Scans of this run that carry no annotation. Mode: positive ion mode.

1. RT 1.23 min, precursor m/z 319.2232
141.087:7 150.951:7 162.974:100 164.962:8 180.045:7 180.984:29 187.952:7 198.997:9 208.962:7 215.015:7 240.985:71 241.037:7 241.988:7 242.984:11 243.982:7 251.014:7 259.008:7 282.015:8

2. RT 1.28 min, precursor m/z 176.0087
89.977:5 97.944:5 97.994:87 98.991:28 100.008:6 101.003:17 106.999:75 107.997:9 108.992:5 114.986:5 116.005:29 116.997:5 137.001:100 137.998:9 140.016:6 146.006:31 148.002:6 163.916:5

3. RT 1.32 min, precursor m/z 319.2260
146.009:7 147.956:6 162.974:100 167.001:8 180.982:15 182.906:6 200.987:6 217.189:6 240.990:49 241.994:7 242.985:8 250.010:5 254.228:6 258.993:6 260.988:7 275.039:6 317.052:5 317.208:10

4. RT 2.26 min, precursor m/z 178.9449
98.991:10 101.003:100 102.995:8 106.998:11 108.988:8 115.979:9 118.002:8 120.939:8 134.958:18 136.999:8 138.000:9 139.966:9 140.011:8 162.953:9 162.972:12 164.935:10 165.091:8 167.079:10

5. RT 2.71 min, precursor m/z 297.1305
101.002:10 103.062:9 105.073:9 123.077:9 136.887:9 161.130:11 176.061:9 181.053:10 212.992:9 217.098:9 219.098:100 220.101:21 221.107:10 223.107:10 237.172:11 256.046:11 295.116:14 297.128:44

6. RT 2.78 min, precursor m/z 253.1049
110.104:10 121.102:11 123.040:13 133.098:25 146.071:10 152.075:10 161.100:11 161.899:11 183.091:10 193.082:49 194.077:11 197.117:32 213.116:11 215.079:10 215.112:11 217.118:11 235.130:18 253.103:100

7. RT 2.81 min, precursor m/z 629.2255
179.100:10 180.075:14 206.094:8 210.071:13 224.100:10 235.110:7 237.102:30 249.038:7 254.130:12 255.119:8 272.099:8 304.073:7 348.108:12 420.134:8 437.141:9 530.720:7 601.231:11 629.222:100

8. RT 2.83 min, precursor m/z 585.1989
151.073:15 178.099:13 179.104:18 180.078:25 192.981:15 206.092:40 210.069:19 224.102:18 237.106:30 254.132:17 258.073:12 286.066:19 303.117:15 304.079:14 321.127:21 523.177:12 583.257:13 585.198:100

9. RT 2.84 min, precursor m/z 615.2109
179.103:7 180.076:8 184.040:7 206.091:15 210.071:4 224.103:14 237.103:16 254.129:4 263.125:4 334.093:4 345.166:5 354.161:4 367.148:4 391.173:4 538.191:5 589.213:5 613.225:4 615.207:100

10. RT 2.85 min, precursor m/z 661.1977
166.025:14 178.099:17 179.103:15 206.091:13 213.084:17 237.104:33 242.052:18 254.138:16 289.143:21 321.125:25 323.148:13 334.068:15 351.175:18 380.070:13 421.189:14 477.221:13 659.160:13 661.198:100

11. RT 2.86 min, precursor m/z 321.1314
109.063:5 109.100:6 139.038:6 162.097:6 162.973:13 173.136:9 179.086:6 221.118:7 227.108:6 240.986:11 241.102:33 245.116:6 261.107:13 279.161:6 305.176:8 319.152:10 319.184:9 321.131:100

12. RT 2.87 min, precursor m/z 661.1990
178.095:13 181.071:11 183.057:14 206.089:11 210.065:11 219.094:17 237.104:26 244.017:16 254.134:23 257.131:12 270.037:12 288.044:20 321.126:15 357.165:16 373.195:13 378.152:12 380.077:16 661.197:100

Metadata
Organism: Cyanobacteria
Acquired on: maXis
Preparation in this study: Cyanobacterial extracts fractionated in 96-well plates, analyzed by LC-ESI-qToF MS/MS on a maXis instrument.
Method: LC-ESI-qToF MS/MS, maXis
Data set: Cyanobacteria
Repository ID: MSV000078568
